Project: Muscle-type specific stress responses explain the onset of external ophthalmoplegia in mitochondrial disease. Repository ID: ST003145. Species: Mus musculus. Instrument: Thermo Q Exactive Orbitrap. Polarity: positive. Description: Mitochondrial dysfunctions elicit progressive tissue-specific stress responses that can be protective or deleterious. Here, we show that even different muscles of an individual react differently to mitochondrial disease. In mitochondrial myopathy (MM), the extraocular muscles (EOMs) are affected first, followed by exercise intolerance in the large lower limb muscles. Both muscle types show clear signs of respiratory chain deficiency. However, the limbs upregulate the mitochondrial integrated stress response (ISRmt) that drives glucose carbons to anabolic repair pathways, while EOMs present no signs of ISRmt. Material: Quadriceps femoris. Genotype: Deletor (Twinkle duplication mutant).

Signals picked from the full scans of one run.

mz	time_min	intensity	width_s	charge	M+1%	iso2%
57.045	9.92	7.3e5	7	-	-	-
437.068	9.92	6.3e5	8	-	-	-
646.058	9.92	5.7e5	5	-	-	-
55.673	9.94	7.5e5	7	-	-	-
348.071	9.96	2.8e6	9	-	-	-
206.048	9.96	8.6e5	5	-	-	-
590.113	9.98	1.1e6	10	-	-	-
465.099	10.00	2.8e6	14	-	-	-
127.019	10.00	2.5e6	20	-	-	-
757.149	10.00	2.3e6	7	-	-	-
57.045	10.04	1.9e6	7	-	-	-
634.132	10.04	1.5e6	8	-	-	-
763.204	10.04	1.4e6	10	-	-	-
382.106	10.06	2.8e6	12	-	-	-
56.346	10.06	4.7e5	5	-	-	-
650.299	10.08	1.4e6	7	-	-	-
132.094	10.10	2.8e6	20	-	-	-
131.955	10.10	2.4e6	17	-	-	-
525.286	10.12	2.8e6	8	-	-	-
769.258	10.12	2.2e6	7	-	-	-
115.050	10.12	1.2e6	14	-	-	-
551.132	10.14	2.9e6	12	-	-	-
388.161	10.14	2.6e6	9	-	-	-
57.045	10.14	1.8e6	7	-	-	-
557.186	10.14	9.5e5	9	-	-	-
420.062	10.18	2.8e6	17	-	-	-
172.031	10.18	2.0e6	14	-	-	-
295.048	10.18	1.9e6	15	-	-	-
230.096	10.18	1.5e6	13	-	-	-
333.003	10.19	1.4e6	6	-	-	-
458.017	10.19	1.0e6	7	-	-	-
433.106	10.21	2.0e6	8	-	-	-
129.066	10.21	1.4e6	13	-	-	-
102.128	10.21	5.6e5	14	-	-	-
88.112	10.23	2.7e6	13	-	-	-
439.161	10.23	2.2e6	8	-	-	-
186.036	10.23	1.2e6	7	-	-	-
293.146	10.23	9.5e5	6	-	-	-
148.074	10.25	1.9e6	9	-	-	-
229.022	10.25	1.3e6	6	-	-	-
132.102	10.25	9.6e5	26	-	-	-
384.003	10.27	1.9e6	8	-	-	-
179.049	10.27	1.5e6	9	-	-	-
615.174	10.27	1.5e6	5	-	-	-
454.160	10.27	1.1e6	7	-	-	-
348.071	10.27	9.4e5	13	-	-	-
343.165	10.27	9.3e5	13	-	-	-
291.065	10.27	5.1e5	7	-	-	-
390.037	10.27	5.0e5	8	-	-	-
101.071	10.29	2.7e6	9	-	-	-
171.077	10.29	1.9e6	9	-	-	-
187.031	10.29	1.3e6	8	-	-	-
87.055	10.29	1.0e6	21	-	-	-
167.022	10.29	7.3e5	6	-	-	-
224.987	10.29	5.2e5	6	-	-	-
96.928	10.31	5.7e5	9	-	-	-
295.081	10.31	5.2e5	6	-	-	-
94.930	10.33	2.7e6	9	-	-	-
176.875	10.33	1.7e6	10	-	-	-
104.071	10.33	1.6e6	5	-	-	-
169.061	10.33	1.3e6	7	-	-	-
88.076	10.33	1.1e6	5	-	-	-
171.017	10.33	9.5e5	8	-	-	-
377.099	10.33	9.5e5	8	-	-	-
208.973	10.33	9.2e5	7	-	-	-
326.108	10.33	8.9e5	12	-	-	-
265.024	10.33	8.6e5	7	-	-	-
190.071	10.33	7.0e5	6	-	-	-
233.077	10.33	4.4e5	5	-	-	-
364.064	10.33	4.1e5	6	-	-	-
250.051	10.35	2.1e6	8	-	-	-
190.119	10.35	1.4e6	8	-	-	-
203.223	10.37	1.6e6	13	-	-	-
69.045	10.37	2.5e5	8	-	-	-
222.030	10.39	1.6e6	7	-	-	-
120.066	10.39	7.9e5	54	-	-	-
58.065	10.39	5.9e5	7	-	-	-
202.181	10.39	3.6e5	49	-	-	-
303.026	10.41	2.0e6	10	-	-	-
88.076	10.41	1.3e6	13	-	-	-
258.110	10.41	1.3e6	3	-	-	-
223.973	10.41	4.5e5	5	-	-	-
136.022	10.41	3.9e5	22	-	-	-
390.084	10.41	3.1e5	7	-	-	-
534.198	10.43	9.4e5	12	-	-	-
214.091	10.43	9.2e5	12	-	-	-
309.060	10.45	1.7e6	12	-	-	-
146.072	10.45	6.2e5	14	-	-	-
125.000	10.45	4.3e5	13	-	-	-
227.099	10.47	3.0e6	12	-	-	-
114.562	10.47	7.4e5	10	-	-	-
185.071	10.47	4.6e5	12	-	-	-
226.840	10.47	4.3e5	7	-	-	-
309.129	10.47	3.6e5	7	-	-	-
102.055	10.49	2.4e6	12	-	-	-
82.052	10.49	1.9e6	7	-	-	-
497.211	10.49	1.6e6	8	-	-	-
442.170	10.49	1.1e6	9	-	-	-
81.045	10.49	7.1e5	26	-	-	-
272.101	10.49	5.3e5	10	-	-	-
